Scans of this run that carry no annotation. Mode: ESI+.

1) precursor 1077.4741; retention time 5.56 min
strong (>30%): 155.070 219.076 259.107
medium (5-30%): 217.107 149.071 193.097 173.081 365.170 111.044 433.206 156.074 303.133 241.097 231.113 175.087 83.050 581.271 129.055

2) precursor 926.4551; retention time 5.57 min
strong (>30%): 155.070
medium (5-30%): 173.081 217.107 111.044 433.206 909.431 156.073 389.180 261.133 83.050 129.055
weak (<5%): 910.434

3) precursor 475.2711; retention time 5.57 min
strong (>30%): 123.092
medium (5-30%): 123.081 149.071 124.095 271.144 108.068 155.070

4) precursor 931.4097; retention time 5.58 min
strong (>30%): 931.414
medium (5-30%): 155.070 217.111 173.081
weak (<5%): 111.044 156.076 219.076 270.320 89.061 261.138 218.113 433.217 127.076

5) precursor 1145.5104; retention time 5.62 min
strong (>30%): 155.070 219.076 217.107
medium (5-30%): 173.081 111.044 433.206 156.074 83.050 261.133 389.180 129.055 649.306
weak (<5%): 127.075 220.080

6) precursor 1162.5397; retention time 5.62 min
strong (>30%): 155.070 219.076 217.107
medium (5-30%): 173.081 111.044 433.206 156.074 261.133 649.306 389.180 83.050 129.055
weak (<5%): 435.174 281.112 325.139 263.102

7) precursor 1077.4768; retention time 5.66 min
strong (>30%): 155.070 259.107 219.076 217.107 149.071
medium (5-30%): 173.081 193.097 111.044 365.170 433.206 323.113 213.102 156.074 231.112 261.133 303.133 175.087 175.050

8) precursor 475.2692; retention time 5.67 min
strong (>30%): 123.092 155.070 123.081 297.123
medium (5-30%): 415.196 149.071 111.044 199.096 397.212 193.061 124.095 173.081 219.076 271.144 217.107 315.133 108.068
weak (<5%): 341.149

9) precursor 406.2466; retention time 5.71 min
strong (>30%): 155.070 129.091 345.190
medium (5-30%): 217.107 389.180 346.194 156.074 173.081 111.044 85.065
weak (<5%): 130.094 83.050 301.164

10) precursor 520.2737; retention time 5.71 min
strong (>30%): 184.073
medium (5-30%): 155.070 337.273 86.097 459.222 185.077 125.000
weak (<5%): 173.081

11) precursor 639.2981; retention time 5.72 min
strong (>30%): 639.298
medium (5-30%): 155.070 173.081 111.044 217.107 208.102 200.104
weak (<5%): 89.060 103.076 100.052 129.055 270.320 308.154 261.133 133.086 156.076 83.050 101.060

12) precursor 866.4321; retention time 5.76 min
strong (>30%): 155.070 173.081
medium (5-30%): 217.107 111.044 849.410 156.073 389.180 129.055 83.050 850.414 433.206
weak (<5%): 127.075

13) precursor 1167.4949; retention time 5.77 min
strong (>30%): 1167.493
medium (5-30%): 155.070
weak (<5%): 219.076 173.083 217.110 156.076 594.244 1123.514 111.046 593.746 593.242 1124.517 543.253 473.208 174.086

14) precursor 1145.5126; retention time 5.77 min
strong (>30%): 155.070 219.076 217.107
medium (5-30%): 173.081 111.044 433.206 156.073 83.050 261.133 325.139 389.180 649.306
weak (<5%): 129.055 127.075 281.113 220.079

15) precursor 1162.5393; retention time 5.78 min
strong (>30%): 155.070 219.076 217.107
medium (5-30%): 173.081 111.044 433.206 156.073 261.133 649.306 83.050 325.139 389.180 281.113
weak (<5%): 435.174 129.055 220.079 127.075

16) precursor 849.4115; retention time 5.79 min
strong (>30%): 155.070 173.081
medium (5-30%): 111.044 217.107 389.180 83.050 156.073 129.055 101.060
weak (<5%): 127.075 849.410 433.206 227.128

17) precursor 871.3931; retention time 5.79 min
strong (>30%): 871.392
weak (<5%): 155.070 173.083 111.044 217.110

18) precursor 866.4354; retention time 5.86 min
strong (>30%): 155.070 173.081
medium (5-30%): 217.107 111.044 849.411 156.074 389.180 129.055 850.414 83.050 433.207
weak (<5%): 101.060

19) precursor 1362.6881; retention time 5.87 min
strong (>30%): 155.070
medium (5-30%): 173.081 217.107 111.044 89.060 261.133 83.050 156.074 433.206 129.055 389.180
weak (<5%): 127.075 137.060 199.096

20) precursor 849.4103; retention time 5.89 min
strong (>30%): 155.070 173.081
medium (5-30%): 217.107 111.044 389.180 129.055 83.050 156.074 849.412 433.207 101.060
weak (<5%): 227.128 127.075 345.154

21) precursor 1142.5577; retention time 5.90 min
strong (>30%): 155.070
medium (5-30%): 173.081 217.107 111.044 156.074 83.050 433.207 389.180
weak (<5%): 129.055 127.075 261.133

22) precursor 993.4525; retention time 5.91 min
strong (>30%): 155.070 173.081 217.107
medium (5-30%): 111.044 389.180 156.074 83.050 129.055
weak (<5%): 433.207 127.075 345.154 605.280

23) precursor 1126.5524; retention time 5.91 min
strong (>30%): 155.070
medium (5-30%): 173.081 217.107 111.044 156.074 83.050 433.207
weak (<5%): 389.180 129.055 127.075 261.133

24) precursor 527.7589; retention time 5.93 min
strong (>30%): 155.070 173.081 217.107
medium (5-30%): 111.044 208.102 316.151 83.050 156.074 129.055 261.133 101.060 389.181 127.076
weak (<5%): 100.052 433.207 294.138 424.201

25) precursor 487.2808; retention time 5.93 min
strong (>30%): 123.081 193.061
medium (5-30%): 411.228 315.134 175.050 412.231 155.070 124.084 297.123 316.136
weak (<5%): 194.064

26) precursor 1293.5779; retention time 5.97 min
strong (>30%): 155.070 259.107 217.107
medium (5-30%): 219.076 149.071 173.081 193.097 111.044 365.170 433.207 156.074 231.113 303.134 175.050 241.097 83.050 323.113 213.102

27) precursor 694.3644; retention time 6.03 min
strong (>30%): 155.070 129.091 217.107 99.044
medium (5-30%): 173.081 111.044 101.060 103.076 433.206 345.190 156.074 129.055 89.060 149.071 315.144 83.051 261.133 649.306

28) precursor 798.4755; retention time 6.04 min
strong (>30%): 397.212 103.076 89.060 133.086 147.101
medium (5-30%): 398.215 155.070 429.269 219.076 177.112 123.081 173.081 217.107 441.238 111.044 430.272 104.079
weak (<5%): 87.044

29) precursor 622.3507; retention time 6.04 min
strong (>30%): 103.076 155.070
medium (5-30%): 147.101 217.107 195.050 173.081 605.280 111.044 237.079 89.060 225.043 147.047 183.050 221.066 169.034
weak (<5%): 104.079 255.090 208.102

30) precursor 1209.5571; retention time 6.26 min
strong (>30%): 155.070 173.081
medium (5-30%): 217.107 111.044 389.180 156.074 83.050 129.055
weak (<5%): 127.075 433.206

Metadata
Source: Homo sapiens
Mass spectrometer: Q Exactive
Preparation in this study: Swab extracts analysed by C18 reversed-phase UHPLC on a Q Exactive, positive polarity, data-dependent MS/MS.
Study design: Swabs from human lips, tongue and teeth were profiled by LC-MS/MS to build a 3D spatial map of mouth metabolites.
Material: mouth swab
Method: C18 RP-UHPLC, Q Exactive, positive mode
Data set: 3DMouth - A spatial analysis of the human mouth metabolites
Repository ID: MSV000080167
